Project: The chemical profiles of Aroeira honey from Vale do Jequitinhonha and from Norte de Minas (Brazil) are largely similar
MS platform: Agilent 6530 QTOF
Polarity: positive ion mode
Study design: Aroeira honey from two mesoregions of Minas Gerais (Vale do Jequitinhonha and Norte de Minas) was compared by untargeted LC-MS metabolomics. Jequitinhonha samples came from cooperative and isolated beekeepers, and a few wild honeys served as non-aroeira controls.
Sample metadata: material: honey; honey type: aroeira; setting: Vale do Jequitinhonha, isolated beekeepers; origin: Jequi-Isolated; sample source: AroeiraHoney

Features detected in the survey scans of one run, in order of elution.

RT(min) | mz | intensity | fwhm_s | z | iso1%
9.61 | 159.090 | 1.1e3 | 8 | - | -
9.61 | 143.071 | 9.4e2 | 5 | - | -
9.61 | 116.070 | 9.3e2 | 9 | - | -
9.61 | 158.097 | 8.9e2 | 28 | - | -
9.61 | 162.055 | 8.7e2 | 3 | - | -
9.62 | 173.107 | 1.7e3 | 4 | - | -
9.62 | 118.065 | 8.7e2 | 8 | - | -
9.63 | 146.060 | 2.9e3 | 5 | - | -
9.63 | 319.174 | 2.6e3 | 4 | - | -
9.63 | 122.128 | 9.3e2 | 5 | - | -
9.63 | 360.132 | 9.0e2 | 3 | - | -
9.64 | 214.179 | 1.1e3 | 6 | - | -
9.64 | 335.095 | 9.5e2 | 6 | - | -
9.64 | 204.889 | 8.4e2 | 5 | - | -
9.64 | 127.073 | 1.3e3 | 21 | - | -
9.64 | 141.959 | 1.3e3 | 27 | - | -
9.64 | 345.150 | 1.1e3 | 5 | - | -
9.64 | 425.213 | 8.8e2 | 11 | - | -
9.65 | 123.081 | 1.7e3 | 6 | - | -
9.66 | 303.136 | 1.3e3 | 3 | - | -
9.66 | 307.116 | 1.2e3 | 4 | - | -
9.66 | 166.086 | 1.0e3 | 4 | - | -
9.66 | 139.076 | 9.1e2 | 12 | - | -
9.66 | 347.168 | 8.7e2 | 3 | - | -
9.67 | 276.185 | 1.1e3 | 4 | - | -
9.67 | 245.134 | 9.7e2 | 8 | - | -
9.67 | 311.141 | 9.6e2 | 11 | - | -
9.67 | 137.096 | 8.7e2 | 4 | - | -
9.67 | 141.003 | 8.5e2 | 6 | - | -
9.68 | 267.116 | 1.8e3 | 5 | - | -
9.68 | 367.130 | 1.3e3 | 5 | - | -
9.68 | 134.893 | 1.2e3 | 23 | - | -
9.68 | 153.138 | 1.2e3 | 4 | - | -
9.68 | 337.090 | 9.9e2 | 8 | - | -
9.68 | 162.111 | 9.5e2 | 14 | - | -
9.68 | 184.111 | 9.2e2 | 4 | - | -
9.69 | 181.076 | 2.2e3 | 5 | - | -
9.69 | 331.128 | 1.7e3 | 18 | - | -
9.69 | 399.126 | 1.6e3 | 20 | - | -
9.69 | 122.060 | 8.5e2 | 4 | - | -
9.69 | 188.070 | 8.4e2 | 5 | - | -
9.69 | 195.065 | 3.1e3 | 4 | 1 | 16
9.69 | 186.150 | 1.2e3 | 10 | - | -
9.70 | 261.129 | 1.6e3 | 24 | - | -
9.71 | 105.034 | 1.1e3 | 20 | - | -
9.71 | 120.907 | 8.4e2 | 10 | - | -
9.72 | 209.115 | 1.4e3 | 8 | - | -
9.72 | 243.941 | 9.0e2 | 14 | - | -
9.72 | 265.027 | 8.9e2 | 5 | - | -
9.72 | 216.981 | 8.4e2 | 9 | - | -
9.74 | 123.045 | 1.6e3 | 5 | - | -
9.74 | 382.149 | 1.2e3 | 10 | - | -
9.75 | 345.152 | 1.4e3 | 5 | - | -
9.75 | 513.155 | 1.4e3 | 5 | - | -
9.75 | 223.060 | 1.1e3 | 6 | - | -
9.75 | 126.966 | 9.1e2 | 4 | - | -
9.75 | 167.068 | 8.5e2 | 8 | - | -
9.75 | 329.172 | 3.2e3 | 17 | - | -
9.75 | 363.114 | 1.1e3 | 6 | - | -
9.75 | 317.116 | 1.1e3 | 3 | - | -
9.75 | 122.967 | 1.0e3 | 7 | - | -
9.75 | 146.059 | 1.0e3 | 3 | - | -
9.75 | 273.220 | 1.0e3 | 9 | - | -
9.75 | 289.128 | 9.3e2 | 9 | - | -
9.76 | 303.142 | 2.1e3 | 8 | - | -
9.76 | 513.161 | 1.5e3 | 4 | - | -
9.76 | 261.043 | 1.4e3 | 3 | - | -
9.76 | 341.264 | 1.3e3 | 11 | - | -
9.76 | 234.151 | 1.3e3 | 6 | - | -
9.76 | 579.290 | 1.0e3 | 3 | - | -
9.77 | 315.157 | 2.6e3 | 3 | - | -
9.77 | 128.107 | 1.0e3 | 9 | - | -
9.77 | 193.930 | 8.6e2 | 18 | - | -
9.77 | 122.131 | 8.3e2 | 3 | - | -
9.78 | 109.079 | 1.2e3 | 4 | - | -
9.78 | 132.102 | 1.2e3 | 9 | - | -
9.78 | 171.055 | 1.0e3 | 5 | - | -
9.79 | 279.160 | 1.6e3 | 15 | - | -
9.79 | 341.267 | 1.2e3 | 22 | - | -
9.79 | 133.929 | 1.1e3 | 6 | - | -
9.79 | 127.041 | 8.9e2 | 6 | - | -
9.80 | 415.255 | 2.3e3 | 4 | - | -
9.80 | 432.279 | 1.9e3 | 5 | - | -
9.80 | 313.178 | 1.7e3 | 17 | - | -
9.80 | 217.111 | 1.1e3 | 3 | - | -
9.80 | 111.010 | 1.1e3 | 5 | - | -
9.80 | 104.108 | 1.0e3 | 13 | - | -
9.80 | 160.113 | 8.7e2 | 14 | - | -
9.80 | 243.113 | 1.9e3 | 4 | - | -
9.80 | 195.092 | 1.0e3 | 6 | - | -
9.80 | 392.287 | 1.0e3 | 12 | - | -
9.80 | 453.209 | 9.8e2 | 3 | - | -
9.80 | 112.996 | 8.7e2 | 8 | - | -
9.81 | 335.102 | 1.7e3 | 5 | - | -
9.81 | 349.184 | 1.5e3 | 9 | - | -
9.81 | 367.073 | 1.3e3 | 13 | - | -
9.81 | 129.055 | 1.2e3 | 7 | - | -
9.82 | 126.948 | 1.3e3 | 4 | - | -
9.82 | 229.099 | 1.1e3 | 6 | - | -
9.82 | 309.161 | 8.4e2 | 6 | - | -
9.83 | 429.242 | 1.2e3 | 43 | - | -
9.83 | 139.076 | 9.5e2 | 12 | - | -
9.84 | 141.959 | 1.3e3 | 5 | - | -
9.84 | 216.980 | 9.7e2 | 12 | - | -
9.85 | 324.133 | 2.2e3 | 4 | - | -
9.85 | 273.185 | 1.7e3 | 13 | - | -
9.85 | 133.066 | 1.0e3 | 18 | - | -
9.86 | 128.070 | 1.2e3 | 4 | - | -
9.86 | 243.942 | 1.1e3 | 6 | - | -
9.86 | 126.967 | 1.0e3 | 14 | - | -
9.86 | 170.996 | 9.5e2 | 7 | - | -
9.86 | 162.113 | 9.4e2 | 8 | - | -
9.86 | 164.929 | 9.4e2 | 9 | - | -
9.86 | 273.125 | 2.2e3 | 4 | - | -
9.86 | 150.113 | 1.4e3 | 13 | - | -
9.86 | 207.032 | 1.3e3 | 9 | - | -
9.86 | 227.121 | 9.9e2 | 5 | - | -
9.87 | 451.217 | 2.4e3 | 4 | - | -
9.87 | 284.111 | 2.4e3 | 21 | - | -
9.87 | 273.121 | 1.6e3 | 4 | - | -
9.88 | 382.147 | 1.9e3 | 8 | - | -
9.88 | 333.152 | 1.8e3 | 15 | - | -
9.88 | 116.931 | 1.4e3 | 10 | - | -
9.89 | 110.067 | 1.0e3 | 5 | - | -
9.90 | 134.098 | 1.1e3 | 6 | - | -
9.90 | 513.158 | 1.1e3 | 4 | - | -
9.90 | 361.115 | 8.3e2 | 5 | - | -
9.91 | 261.128 | 2.0e3 | 10 | - | -
9.91 | 217.106 | 1.2e3 | 15 | - | -
9.91 | 172.041 | 9.6e2 | 5 | - | -
9.91 | 149.096 | 2.4e3 | 5 | - | -
9.91 | 251.088 | 1.4e3 | 7 | - | -
9.91 | 265.023 | 1.3e3 | 15 | - | -
9.91 | 188.071 | 1.2e3 | 9 | - | -
9.91 | 355.196 | 9.8e2 | 5 | - | -
9.92 | 131.086 | 1.4e3 | 6 | - | -
9.92 | 348.106 | 1.3e3 | 5 | - | -
9.92 | 167.108 | 1.3e3 | 5 | - | -
9.92 | 183.102 | 1.2e3 | 6 | - | -
9.92 | 191.108 | 1.2e3 | 4 | - | -
9.92 | 132.085 | 8.3e2 | 6 | - | -
9.93 | 209.116 | 3.0e3 | 6 | - | -
9.93 | 210.116 | 1.2e3 | 3 | - | -
9.93 | 163.117 | 9.6e2 | 6 | - | -
9.93 | 145.102 | 9.4e2 | 4 | - | -
9.93 | 281.049 | 8.6e2 | 12 | - | -
9.93 | 383.159 | 8.4e2 | 6 | - | -
9.94 | 142.123 | 2.4e3 | 4 | - | -
9.94 | 170.116 | 9.7e2 | 4 | - | -
9.94 | 116.071 | 9.3e2 | 7 | - | -
9.95 | 337.090 | 2.3e3 | 6 | - | -
9.95 | 465.195 | 1.2e3 | 5 | - | -
9.95 | 122.126 | 9.5e2 | 4 | - | -
9.95 | 135.082 | 9.2e2 | 15 | - | -
9.96 | 360.107 | 2.4e3 | 4 | - | -
9.96 | 315.159 | 1.3e3 | 6 | - | -
9.96 | 125.098 | 1.1e3 | 7 | - | -
9.96 | 267.116 | 9.6e2 | 7 | - | -
9.96 | 287.112 | 8.8e2 | 6 | - | -
9.96 | 313.174 | 9.6e2 | 6 | - | -
9.97 | 111.091 | 1.3e3 | 9 | - | -
9.98 | 201.124 | 1.3e3 | 22 | - | -
9.98 | 211.086 | 8.4e2 | 6 | - | -
9.99 | 130.065 | 3.1e3 | 14 | - | -
9.99 | 150.129 | 1.2e3 | 8 | - | -
9.99 | 223.065 | 1.0e3 | 12 | - | -
10.00 | 159.067 | 2.1e3 | 5 | - | -
10.00 | 391.158 | 1.6e3 | 6 | - | -
10.01 | 384.157 | 2.2e3 | 4 | - | -
10.01 | 194.117 | 1.9e3 | 5 | - | -
10.01 | 226.143 | 1.3e3 | 4 | - | -
10.01 | 349.180 | 1.3e3 | 7 | - | -
10.01 | 243.942 | 1.1e3 | 8 | - | -
10.01 | 330.133 | 9.3e2 | 5 | - | -
10.01 | 120.907 | 8.4e2 | 7 | - | -
10.02 | 244.942 | 2.0e3 | 98 | - | -
10.02 | 307.145 | 1.9e3 | 7 | - | -
10.02 | 309.126 | 1.7e3 | 6 | - | -
10.02 | 100.933 | 1.4e3 | 25 | - | -
10.02 | 394.303 | 1.0e3 | 15 | - | -
10.02 | 233.135 | 8.6e2 | 7 | - | -
10.02 | 245.103 | 8.5e2 | 4 | - | -
10.03 | 146.061 | 1.5e3 | 7 | - | -
10.03 | 289.164 | 1.1e3 | 5 | - | -
10.03 | 271.208 | 9.0e2 | 4 | - | -
10.04 | 373.039 | 1.4e3 | 6 | - | -
10.05 | 347.122 | 2.5e3 | 37 | - | -
10.05 | 116.976 | 1.7e3 | 41 | - | -
10.05 | 441.802 | 1.4e3 | 48 | - | -
10.05 | 150.124 | 1.3e3 | 3 | - | -
10.05 | 141.003 | 1.1e3 | 11 | - | -
10.05 | 122.130 | 1.0e3 | 8 | - | -
10.05 | 114.067 | 1.0e3 | 27 | - | -
10.05 | 319.127 | 9.2e2 | 3 | - | -
10.06 | 279.161 | 1.7e3 | 15 | 1 | 30
10.06 | 105.034 | 9.1e2 | 9 | - | -
10.06 | 152.904 | 8.6e2 | 17 | - | -
10.07 | 179.071 | 2.8e3 | 6 | - | -
10.07 | 329.173 | 2.5e3 | 13 | - | -
10.07 | 289.161 | 1.6e3 | 5 | - | -
10.07 | 215.128 | 1.3e3 | 20 | - | -
10.07 | 124.041 | 9.0e2 | 13 | - | -
10.07 | 315.158 | 1.8e3 | 7 | - | -
10.07 | 255.109 | 1.5e3 | 4 | - | -
10.07 | 363.116 | 9.8e2 | 11 | - | -
10.07 | 255.270 | 9.1e2 | 3 | - | -
10.07 | 147.045 | 9.0e2 | 4 | - | -
10.07 | 104.107 | 9.0e2 | 32 | - | -
10.08 | 363.199 | 2.6e3 | 4 | - | -
10.08 | 367.130 | 2.1e3 | 4 | - | -
10.08 | 371.163 | 1.6e3 | 6 | - | -
10.08 | 245.079 | 1.4e3 | 5 | - | -
10.08 | 127.038 | 1.0e3 | 8 | - | -
10.09 | 271.088 | 3.0e3 | 5 | - | -
10.09 | 259.151 | 1.6e3 | 5 | - | -
10.09 | 273.185 | 1.3e3 | 6 | - | -
10.09 | 150.129 | 1.3e3 | 6 | - | -
10.09 | 308.110 | 1.0e3 | 14 | - | -
10.09 | 162.111 | 9.8e2 | 3 | - | -
10.09 | 123.118 | 9.2e2 | 17 | - | -
10.10 | 383.100 | 2.0e3 | 4 | 1 | 31
10.10 | 352.105 | 1.6e3 | 6 | - | -
10.10 | 132.043 | 1.4e3 | 5 | - | -
10.10 | 151.112 | 1.2e3 | 5 | - | -
10.10 | 311.138 | 1.1e3 | 6 | - | -
10.10 | 362.198 | 9.2e2 | 4 | - | -
10.11 | 311.114 | 1.6e3 | 5 | - | -
10.11 | 148.075 | 1.5e3 | 4 | - | -
10.11 | 206.083 | 1.3e3 | 4 | - | -
10.11 | 150.092 | 1.2e3 | 3 | - | -
10.11 | 423.089 | 1.2e3 | 4 | - | -
10.11 | 127.074 | 1.1e3 | 25 | - | -
10.11 | 162.092 | 1.1e3 | 8 | - | -
10.12 | 333.151 | 2.2e3 | 6 | - | -
10.12 | 314.129 | 1.7e3 | 5 | - | -
10.12 | 133.065 | 1.5e3 | 8 | - | -
10.12 | 109.028 | 1.1e3 | 12 | - | -
10.12 | 294.129 | 9.3e2 | 4 | - | -
10.12 | 307.107 | 8.4e2 | 10 | - | -
10.13 | 300.123 | 2.1e3 | 4 | - | -
10.13 | 194.084 | 1.8e3 | 5 | - | -
10.13 | 367.070 | 1.7e3 | 11 | - | -
10.13 | 136.076 | 1.5e3 | 6 | - | -
10.13 | 335.103 | 1.4e3 | 5 | - | -
10.13 | 134.941 | 1.1e3 | 14 | - | -
10.13 | 313.181 | 9.5e2 | 8 | - | -
10.13 | 382.146 | 1.6e3 | 11 | - | -
10.13 | 121.086 | 1.1e3 | 8 | - | -
10.13 | 126.965 | 8.8e2 | 5 | - | -
10.14 | 334.195 | 8.4e2 | 4 | - | -
10.15 | 216.980 | 1.0e3 | 5 | - | -
10.16 | 333.186 | 2.0e3 | 14 | - | -
10.16 | 455.181 | 1.5e3 | 5 | - | -
10.16 | 180.104 | 1.2e3 | 6 | - | -
10.16 | 122.054 | 9.8e2 | 22 | - | -
10.16 | 308.089 | 9.3e2 | 3 | - | -
10.17 | 227.110 | 2.6e3 | 10 | - | -
10.17 | 305.156 | 1.7e3 | 8 | - | -
10.17 | 207.032 | 1.3e3 | 19 | - | -
10.18 | 309.161 | 3.0e3 | 5 | - | -
10.18 | 348.105 | 1.5e3 | 17 | - | -
10.18 | 382.150 | 1.5e3 | 3 | - | -
10.18 | 116.931 | 1.2e3 | 21 | - | -
10.18 | 153.138 | 1.0e3 | 27 | - | -
10.19 | 325.272 | 1.3e3 | 25 | - | -
10.19 | 261.045 | 1.2e3 | 14 | - | -
10.19 | 301.193 | 1.1e3 | 4 | - | -
10.20 | 315.156 | 1.6e3 | 10 | - | -
10.20 | 495.244 | 1.5e3 | 5 | - | -
10.20 | 134.062 | 9.3e2 | 4 | - | -
10.20 | 209.151 | 9.1e2 | 4 | - | -
10.21 | 367.066 | 1.6e3 | 9 | - | -
10.21 | 137.060 | 1.3e3 | 8 | - | -
10.21 | 126.969 | 1.1e3 | 6 | - | -
10.21 | 369.065 | 1.1e3 | 4 | - | -
10.21 | 308.110 | 1.1e3 | 7 | - | -
10.21 | 125.097 | 9.1e2 | 9 | - | -
10.21 | 309.123 | 9.0e2 | 8 | - | -
10.22 | 167.034 | 1.4e3 | 13 | - | -
10.22 | 154.975 | 9.2e2 | 11 | - | -
10.22 | 164.930 | 9.0e2 | 20 | - | -
10.22 | 371.228 | 8.8e2 | 9 | - | -
10.23 | 109.074 | 1.7e3 | 27 | - | -
10.23 | 425.214 | 8.9e2 | 28 | - | -
10.23 | 420.157 | 2.7e3 | 4 | - | -
10.23 | 273.098 | 1.5e3 | 5 | - | -
10.23 | 150.112 | 1.1e3 | 2 | - | -
10.23 | 325.268 | 1.0e3 | 4 | - | -
10.23 | 443.802 | 8.6e2 | 13 | - | -
10.23 | 166.959 | 8.6e2 | 19 | - | -
10.24 | 120.908 | 9.5e2 | 14 | - | -
10.24 | 311.140 | 8.7e2 | 9 | - | -
10.25 | 161.096 | 1.1e3 | 4 | - | -
10.26 | 159.069 | 1.7e3 | 5 | - | -
10.26 | 341.264 | 1.1e3 | 10 | - | -
10.26 | 204.890 | 9.3e2 | 4 | - | -
10.26 | 194.860 | 9.3e2 | 4 | - | -
10.27 | 217.106 | 1.5e3 | 16 | - | -
10.27 | 265.024 | 1.4e3 | 33 | - | -
10.27 | 150.127 | 1.4e3 | 8 | - | -
10.27 | 509.219 | 9.9e2 | 4 | - | -
10.28 | 114.092 | 1.1e3 | 22 | - | -
10.28 | 262.109 | 8.9e2 | 6 | - | -
10.29 | 160.075 | 1.0e3 | 6 | - | -
10.29 | 399.226 | 9.5e2 | 2 | - | -
10.29 | 144.102 | 8.6e2 | 8 | - | -
10.29 | 123.081 | 3.2e3 | 4 | - | -
10.29 | 149.096 | 2.4e3 | 5 | - | -
10.29 | 189.130 | 1.6e3 | 6 | - | -
10.29 | 135.117 | 1.2e3 | 9 | - | -
10.29 | 477.824 | 8.7e2 | 13 | - | -
10.30 | 439.187 | 1.7e3 | 4 | - | -
10.30 | 165.127 | 1.3e3 | 13 | - | -
10.30 | 161.132 | 1.3e3 | 6 | - | -
10.30 | 347.167 | 1.3e3 | 6 | - | -
10.30 | 325.272 | 9.9e2 | 16 | - | -
10.30 | 127.023 | 8.4e2 | 9 | - | -
10.31 | 100.957 | 1.7e3 | 11 | - | -
10.31 | 388.132 | 1.3e3 | 14 | - | -
10.31 | 416.250 | 1.3e3 | 5 | - | -
10.31 | 167.032 | 1.1e3 | 7 | - | -
10.31 | 207.102 | 1.0e3 | 7 | - | -
10.31 | 162.117 | 9.7e2 | 5 | - | -
10.32 | 109.075 | 1.6e3 | 12 | - | -
10.32 | 309.124 | 1.5e3 | 10 | - | -
10.32 | 227.107 | 1.5e3 | 6 | - | -
10.32 | 121.101 | 1.3e3 | 7 | - | -
10.32 | 150.121 | 1.1e3 | 5 | - | -
10.32 | 122.130 | 1.0e3 | 7 | - | -
10.32 | 141.004 | 9.6e2 | 6 | - | -
10.32 | 233.136 | 9.5e2 | 5 | - | -
10.32 | 167.107 | 8.6e2 | 5 | - | -
10.33 | 270.113 | 1.6e3 | 5 | - | -
10.33 | 289.127 | 1.5e3 | 6 | - | -
10.33 | 446.798 | 1.3e3 | 42 | - | -
10.33 | 258.115 | 1.2e3 | 2 | - | -
10.33 | 114.067 | 9.8e2 | 5 | - | -
10.33 | 298.108 | 8.4e2 | 4 | - | -
10.34 | 135.044 | 2.1e3 | 11 | - | -
10.34 | 179.071 | 1.3e3 | 7 | - | -
10.34 | 348.132 | 9.2e2 | 6 | - | -
10.34 | 363.112 | 8.6e2 | 5 | - | -
10.34 | 273.220 | 8.4e2 | 8 | - | -
10.34 | 245.078 | 1.1e3 | 5 | - | -
10.34 | 392.288 | 8.7e2 | 18 | - | -
10.35 | 213.103 | 2.5e3 | 4 | - | -
10.35 | 367.130 | 1.7e3 | 5 | - | -
10.35 | 279.161 | 1.4e3 | 4 | - | -
10.35 | 441.298 | 1.3e3 | 35 | - | -
10.35 | 268.066 | 8.9e2 | 10 | - | -
10.35 | 311.140 | 8.4e2 | 15 | - | -
10.36 | 195.093 | 2.2e3 | 4 | - | -
10.36 | 149.058 | 1.7e3 | 8 | - | -
10.36 | 283.109 | 8.6e2 | 4 | - | -
10.37 | 226.154 | 1.4e3 | 5 | - | -
10.37 | 435.184 | 1.4e3 | 4 | - | -
10.37 | 341.266 | 1.1e3 | 25 | - | -
10.38 | 347.115 | 2.3e3 | 4 | - | -
10.38 | 349.181 | 1.2e3 | 10 | - | -
10.39 | 382.145 | 1.4e3 | 10 | - | -
10.39 | 289.123 | 1.0e3 | 3 | - | -
10.40 | 119.086 | 1.7e3 | 6 | - | -
10.40 | 120.953 | 1.2e3 | 35 | - | -
10.40 | 105.039 | 9.8e2 | 4 | - | -
10.40 | 365.111 | 1.2e3 | 4 | - | -
10.40 | 305.154 | 1.2e3 | 12 | - | -
10.40 | 273.126 | 9.4e2 | 6 | - | -
10.41 | 123.081 | 2.2e3 | 5 | - | -
10.41 | 185.072 | 1.2e3 | 5 | - | -
10.41 | 248.135 | 1.1e3 | 5 | - | -
10.41 | 267.114 | 9.3e2 | 6 | - | -
10.42 | 121.101 | 1.5e3 | 4 | - | -
10.42 | 497.191 | 9.4e2 | 4 | - | -
10.42 | 161.134 | 9.2e2 | 4 | - | -
10.43 | 149.096 | 2.5e3 | 5 | - | -
10.43 | 351.166 | 1.5e3 | 6 | - | -
10.43 | 207.099 | 1.4e3 | 5 | - | -
10.43 | 520.333 | 1.3e3 | 4 | - | -
10.43 | 175.919 | 9.6e2 | 13 | - | -
10.43 | 308.091 | 9.3e2 | 10 | - | -
10.43 | 111.011 | 9.1e2 | 28 | - | -
10.44 | 351.171 | 1.4e3 | 8 | - | -
10.44 | 503.311 | 1.2e3 | 5 | - | -
10.44 | 152.983 | 9.6e2 | 14 | - | -
10.44 | 166.957 | 9.3e2 | 4 | - | -
10.45 | 365.104 | 1.3e3 | 5 | - | -
10.45 | 303.145 | 1.3e3 | 22 | - | -
10.45 | 371.154 | 1.2e3 | 7 | - | -
10.45 | 407.223 | 1.1e3 | 3 | - | -
10.45 | 263.119 | 1.0e3 | 4 | - | -
10.45 | 195.032 | 2.4e3 | 8 | - | -
10.45 | 287.112 | 2.4e3 | 5 | - | -
10.45 | 387.133 | 1.3e3 | 5 | - | -
10.45 | 328.142 | 1.2e3 | 6 | - | -
10.45 | 235.026 | 1.2e3 | 6 | - | -
10.45 | 311.019 | 1.1e3 | 8 | - | -
10.45 | 114.066 | 1.0e3 | 7 | - | -
10.46 | 195.035 | 2.4e3 | 7 | - | -
10.46 | 200.059 | 1.9e3 | 9 | - | -
10.46 | 189.127 | 1.8e3 | 6 | - | -
